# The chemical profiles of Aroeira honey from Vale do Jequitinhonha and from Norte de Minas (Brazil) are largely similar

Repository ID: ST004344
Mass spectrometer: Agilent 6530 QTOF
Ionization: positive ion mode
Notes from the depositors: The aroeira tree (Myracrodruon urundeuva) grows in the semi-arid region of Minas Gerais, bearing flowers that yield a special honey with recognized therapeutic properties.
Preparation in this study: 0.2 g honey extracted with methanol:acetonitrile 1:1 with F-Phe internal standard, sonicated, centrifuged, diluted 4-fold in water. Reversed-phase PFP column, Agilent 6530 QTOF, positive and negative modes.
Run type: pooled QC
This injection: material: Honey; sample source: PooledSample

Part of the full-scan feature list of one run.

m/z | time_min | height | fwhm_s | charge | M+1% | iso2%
393.298 | 3.66 | 2.3e3 | 54 | - | - | -
315.158 | 3.66 | 1.9e3 | 6 | - | - | -
297.239 | 3.66 | 1.8e3 | 5 | - | - | -
109.101 | 3.66 | 1.2e3 | 11 | - | - | -
125.927 | 3.66 | 1.1e3 | 3 | - | - | -
255.270 | 3.67 | 1.2e3 | 3 | - | - | -
238.072 | 3.67 | 3.0e3 | 8 | 1 | 20 | -
279.158 | 3.67 | 1.7e3 | 14 | - | - | -
237.154 | 3.67 | 1.1e3 | 11 | - | - | -
303.069 | 3.68 | 4.3e3 | 34 | 1 | 17 | -
161.061 | 3.68 | 1.9e3 | 32 | - | - | -
140.958 | 3.68 | 1.6e3 | 8 | - | - | -
114.058 | 3.68 | 1.1e3 | 12 | - | - | -
256.083 | 3.69 | 1.9e3 | 10 | - | - | -
166.960 | 3.70 | 1.6e3 | 9 | - | - | -
274.094 | 3.70 | 1.5e3 | 14 | - | - | -
339.129 | 3.70 | 1.2e3 | 2 | - | - | -
216.981 | 3.71 | 1.2e3 | 4 | - | - | -
361.113 | 3.71 | 1.1e3 | 5 | - | - | -
137.047 | 3.73 | 3.8e3 | 10 | - | - | -
122.057 | 3.73 | 1.2e3 | 12 | - | - | -
110.071 | 3.73 | 1.5e3 | 4 | - | - | -
339.127 | 3.75 | 1.9e3 | 2 | - | - | -
347.097 | 3.75 | 1.7e3 | 26 | - | - | -
137.965 | 3.75 | 1.2e3 | 14 | - | - | -
140.987 | 3.75 | 1.2e3 | 18 | - | - | -
393.299 | 3.76 | 1.9e3 | 8 | - | - | -
270.968 | 3.78 | 1.3e3 | 13 | - | - | -
116.071 | 3.80 | 2.0e3 | 8 | - | - | -
100.956 | 3.80 | 1.4e3 | 4 | - | - | -
316.994 | 3.81 | 1.4e3 | 4 | - | - | -
276.145 | 3.81 | 1.3e3 | 11 | - | - | -
122.097 | 3.82 | 2.3e3 | 4 | - | - | -
136.060 | 3.82 | 1.2e3 | 6 | - | - | -
219.047 | 3.83 | 1.2e3 | 6 | - | - | -
152.071 | 3.83 | 1.2e3 | 7 | - | - | -
109.945 | 3.84 | 1.1e3 | 4 | - | - | -
124.896 | 3.85 | 1.2e3 | 4 | - | - | -
152.069 | 3.86 | 1.6e3 | 5 | - | - | -
110.072 | 3.86 | 1.5e3 | 8 | - | - | -
130.992 | 3.86 | 1.2e3 | 7 | - | - | -
110.009 | 3.87 | 1.8e3 | 8 | - | - | -
141.959 | 3.87 | 1.3e3 | 34 | - | - | -
304.071 | 3.87 | 1.2e3 | 4 | - | - | -
126.969 | 3.87 | 1.2e3 | 5 | - | - | -
140.959 | 3.88 | 1.6e3 | 8 | - | - | -
316.998 | 3.88 | 1.3e3 | 12 | - | - | -
180.975 | 3.88 | 1.2e3 | 10 | - | - | -
267.060 | 3.88 | 1.1e3 | 7 | - | - | -
250.089 | 3.89 | 1.1e3 | 5 | - | - | -
130.050 | 3.90 | 4.8e3 | 8 | - | - | -
216.980 | 3.90 | 1.2e3 | 11 | - | - | -
142.908 | 3.90 | 1.1e3 | 3 | - | - | -
113.035 | 3.91 | 3.5e3 | 9 | - | - | -
216.123 | 3.91 | 1.1e3 | 3 | - | - | -
120.908 | 3.92 | 1.1e3 | 13 | - | - | -
167.034 | 3.94 | 2.0e3 | 23 | - | - | -
166.960 | 3.94 | 1.5e3 | 20 | - | - | -
167.997 | 3.94 | 1.2e3 | 6 | - | - | -
126.967 | 3.96 | 1.2e3 | 7 | - | - | -
174.990 | 3.97 | 1.5e3 | 5 | - | - | -
137.046 | 3.98 | 4.2e3 | 7 | - | - | -
140.957 | 3.98 | 1.6e3 | 8 | - | - | -
116.931 | 3.99 | 1.8e3 | 22 | - | - | -
250.087 | 3.99 | 1.1e3 | 12 | - | - | -
161.061 | 4.00 | 1.2e3 | 6 | - | - | -
145.009 | 4.00 | 1.1e3 | 7 | - | - | -
216.125 | 4.01 | 1.3e3 | 9 | - | - | -
120.954 | 4.02 | 2.5e3 | 22 | - | - | -
166.958 | 4.03 | 1.9e3 | 3 | - | - | -
144.102 | 4.03 | 1.4e3 | 7 | - | - | -
122.057 | 4.03 | 1.3e3 | 15 | - | - | -
419.314 | 4.03 | 1.1e3 | 4 | - | - | -
219.048 | 4.04 | 1.4e3 | 15 | - | - | -
244.942 | 4.05 | 1.6e3 | 16 | - | - | -
391.285 | 4.05 | 2.8e3 | 140 | - | - | -
265.023 | 4.06 | 2.0e3 | 9 | - | - | -
114.949 | 4.06 | 1.1e3 | 21 | - | - | -
174.992 | 4.07 | 1.5e3 | 17 | - | - | -
279.159 | 4.08 | 1.7e3 | 7 | - | - | -
109.944 | 4.08 | 1.7e3 | 4 | - | - | -
329.173 | 4.08 | 1.3e3 | 5 | - | - | -
125.927 | 4.08 | 1.3e3 | 4 | - | - | -
122.097 | 4.09 | 1.9e3 | 6 | - | - | -
407.119 | 4.09 | 1.1e3 | 3 | - | - | -
126.967 | 4.11 | 1.2e3 | 7 | - | - | -
294.156 | 4.11 | 1.1e3 | 9 | - | - | -
407.115 | 4.11 | 1.1e3 | 12 | - | - | -
441.298 | 4.11 | 1.6e3 | 58 | - | - | -
134.895 | 4.12 | 1.2e3 | 5 | - | - | -
102.945 | 4.12 | 1.1e3 | 4 | - | - | -
145.049 | 4.12 | 1.1e3 | 12 | - | - | -
152.903 | 4.13 | 2.4e3 | 14 | - | - | -
329.171 | 4.13 | 1.4e3 | 9 | - | - | -
115.039 | 4.13 | 1.4e3 | 29 | - | - | -
315.157 | 4.13 | 1.3e3 | 10 | - | - | -
279.162 | 4.16 | 1.1e3 | 5 | - | - | -
265.025 | 4.16 | 1.9e3 | 12 | - | - | -
150.982 | 4.16 | 1.4e3 | 5 | - | - | -
170.998 | 4.17 | 1.5e3 | 12 | - | - | -
267.059 | 4.17 | 1.1e3 | 6 | - | - | -
113.035 | 4.18 | 3.8e3 | 7 | - | - | -
302.148 | 4.18 | 2.9e3 | 5 | - | - | -
275.111 | 4.19 | 4.1e3 | 10 | - | - | -
110.071 | 4.19 | 1.6e3 | 15 | - | - | -
273.097 | 4.19 | 1.6e3 | 4 | - | - | -
174.993 | 4.19 | 1.2e3 | 4 | - | - | -
100.933 | 4.20 | 2.4e3 | 17 | - | - | -
250.085 | 4.20 | 1.4e3 | 5 | - | - | -
279.159 | 4.21 | 1.6e3 | 5 | - | - | -
140.959 | 4.21 | 1.4e3 | 5 | - | - | -
337.047 | 4.21 | 1.2e3 | 5 | - | - | -
219.047 | 4.21 | 1.1e3 | 9 | - | - | -
236.152 | 4.23 | 1.3e3 | 6 | - | - | -
156.981 | 4.24 | 3.9e3 | 8 | - | - | -
126.969 | 4.26 | 1.1e3 | 13 | - | - | -
241.027 | 4.27 | 1.1e3 | 9 | - | - | -
140.958 | 4.28 | 1.7e3 | 14 | - | - | -
353.303 | 4.29 | 1.3e3 | 39 | - | - | -
109.944 | 4.30 | 1.9e3 | 3 | - | - | -
122.965 | 4.30 | 1.8e3 | 6 | - | - | -
122.098 | 4.31 | 2.5e3 | 4 | - | - | -
134.893 | 4.31 | 1.7e3 | 44 | - | - | -
297.241 | 4.31 | 1.4e3 | 5 | - | - | -
125.928 | 4.31 | 1.4e3 | 2 | - | - | -
126.948 | 4.31 | 1.2e3 | 17 | - | - | -
137.064 | 4.32 | 3.2e3 | 10 | - | - | -
279.159 | 4.32 | 1.4e3 | 6 | - | - | -
419.317 | 4.32 | 1.2e3 | 22 | - | - | -
329.174 | 4.32 | 1.4e3 | 7 | - | - | -
246.085 | 4.32 | 1.1e3 | 3 | - | - | -
127.074 | 4.35 | 1.2e3 | 13 | - | - | -
241.944 | 4.36 | 2.1e3 | 168 | - | - | -
113.059 | 4.36 | 1.4e3 | 5 | - | - | -
219.049 | 4.37 | 1.3e3 | 6 | - | - | -
104.010 | 4.38 | 1.3e3 | 6 | - | - | -
116.931 | 4.38 | 1.5e3 | 13 | - | - | -
141.960 | 4.38 | 1.2e3 | 5 | - | - | -
121.030 | 4.39 | 2.2e3 | 15 | - | - | -
167.034 | 4.39 | 1.3e3 | 31 | - | - | -
141.958 | 4.43 | 1.3e3 | 10 | - | - | -
130.992 | 4.43 | 1.2e3 | 5 | - | - | -
273.095 | 4.43 | 1.9e3 | 11 | - | - | -
180.974 | 4.47 | 1.1e3 | 7 | - | - | -
174.992 | 4.48 | 1.4e3 | 20 | - | - | -
140.986 | 4.48 | 1.2e3 | 15 | - | - | -
132.102 | 4.49 | 1.9e3 | 15 | - | - | -
407.118 | 4.49 | 1.3e3 | 8 | - | - | -
441.802 | 4.49 | 1.1e3 | 10 | - | - | -
114.949 | 4.49 | 1.1e3 | 20 | - | - | -
126.055 | 4.50 | 1.4e3 | 9 | - | - | -
419.316 | 4.51 | 1.1e3 | 28 | - | - | -
149.057 | 4.52 | 1.5e3 | 3 | - | - | -
162.112 | 4.53 | 1.1e3 | 3 | - | - | -
170.994 | 4.54 | 1.6e3 | 4 | - | - | -
248.150 | 4.54 | 1.2e3 | 4 | - | - | -
124.040 | 4.54 | 1.1e3 | 5 | - | - | -
121.029 | 4.55 | 2.4e3 | 10 | - | - | -
109.944 | 4.55 | 2.1e3 | 6 | - | - | -
125.929 | 4.55 | 1.3e3 | 6 | - | - | -
122.097 | 4.56 | 2.7e3 | 3 | - | - | -
149.061 | 4.56 | 1.9e3 | 5 | - | - | -
265.028 | 4.56 | 1.6e3 | 5 | - | - | -
315.159 | 4.56 | 1.3e3 | 8 | - | - | -
109.102 | 4.56 | 1.2e3 | 10 | - | - | -
150.027 | 4.57 | 4.4e3 | 8 | - | - | -
167.034 | 4.58 | 1.1e3 | 16 | - | - | -
166.959 | 4.59 | 1.6e3 | 33 | - | - | -
134.942 | 4.61 | 1.5e3 | 7 | - | - | -
137.963 | 4.61 | 1.2e3 | 4 | - | - | -
329.172 | 4.62 | 1.1e3 | 12 | - | - | -
170.998 | 4.63 | 1.4e3 | 23 | - | - | -
219.049 | 4.63 | 1.3e3 | 12 | - | - | -
140.957 | 4.64 | 1.5e3 | 11 | - | - | -
137.065 | 4.65 | 3.3e3 | 9 | - | - | -
140.961 | 4.65 | 1.2e3 | 7 | - | - | -
119.037 | 4.67 | 1.3e3 | 6 | - | - | -
170.995 | 4.68 | 1.2e3 | 5 | - | - | -
441.802 | 4.70 | 1.1e3 | 17 | - | - | -
280.117 | 4.70 | 2.0e3 | 7 | - | - | -
112.956 | 4.71 | 1.8e3 | 11 | - | - | -
254.995 | 4.72 | 1.2e3 | 27 | - | - | -
126.968 | 4.74 | 1.3e3 | 9 | - | - | -
161.065 | 4.75 | 2.3e3 | 17 | - | - | -
240.943 | 4.75 | 2.0e3 | 39 | - | - | -
232.134 | 4.75 | 2.5e3 | 94 | - | - | -
328.131 | 4.76 | 3.0e3 | 24 | - | - | -
122.967 | 4.76 | 2.0e3 | 14 | - | - | -
278.149 | 4.76 | 1.5e3 | 11 | - | - | -
122.097 | 4.77 | 4.2e3 | 3 | - | - | -
109.944 | 4.77 | 2.3e3 | 3 | - | - | -
125.927 | 4.77 | 1.4e3 | 3 | - | - | -
149.061 | 4.78 | 1.7e3 | 12 | - | - | -
140.957 | 4.78 | 1.6e3 | 40 | - | - | -
174.994 | 4.78 | 1.1e3 | 4 | - | - | -
124.039 | 4.79 | 1.2e3 | 10 | - | - | -
295.159 | 4.81 | 2.4e3 | 11 | 1 | 26 | -
100.957 | 4.81 | 2.1e3 | 23 | - | - | -
276.196 | 4.81 | 2.1e3 | 4 | - | - | -
105.035 | 4.82 | 1.2e3 | 9 | - | - | -
